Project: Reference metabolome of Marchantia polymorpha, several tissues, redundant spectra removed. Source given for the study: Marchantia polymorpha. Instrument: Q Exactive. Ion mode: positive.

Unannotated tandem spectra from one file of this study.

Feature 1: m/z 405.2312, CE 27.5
105.070[100]
107.086[66]
170.947[74]
310.694[68]

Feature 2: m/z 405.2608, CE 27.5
99.941[1]
136.823[1]
221.090[1]
247.008[1]
307.232[1]
405.261[100]

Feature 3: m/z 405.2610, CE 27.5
62.996[4]
75.953[4]
117.946[5]
199.059[5]
199.791[5]
223.258[5]
239.223[5]
372.813[5]
405.261[100]

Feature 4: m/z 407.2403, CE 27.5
148.881[4]
175.201[3]
181.930[3]
279.945[4]
407.240[100]

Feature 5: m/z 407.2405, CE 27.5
52.930[2]
70.066[4]
120.161[2]
144.066[2]
361.118[3]
407.241[100]

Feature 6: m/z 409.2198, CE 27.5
65.090[12]
113.888[11]
166.967[11]
179.954[13]
237.201[14]
321.859[15]
409.220[100]

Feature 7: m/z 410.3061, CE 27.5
52.025[5]
73.922[6]
79.919[5]
410.305[100]

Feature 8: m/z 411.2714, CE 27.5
54.992[13]
81.071[15]
97.966[14]
105.135[14]
149.920[14]
167.182[16]
411.271[100]

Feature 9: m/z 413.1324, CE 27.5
53.059[6]
70.066[20]
82.079[8]
82.892[8]
86.097[9]
110.072[12]
413.131[100]

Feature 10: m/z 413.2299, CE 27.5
231.236[2]
282.185[7]
322.749[2]
413.230[100]

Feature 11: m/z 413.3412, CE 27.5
55.055[12]
69.070[19]
81.070[20]
105.070[19]
109.101[13]
121.065[20]
123.867[11]
125.000[12]
159.080[30]
184.073[16]
201.127[20]
215.143[19]
227.144[14]
233.155[20]
274.880[10]
413.342[100]

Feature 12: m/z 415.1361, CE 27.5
70.066[6]
73.961[2]
86.097[4]
95.061[4]
97.945[3]
170.072[3]
331.067[3]
335.861[3]
401.357[3]
415.136[100]
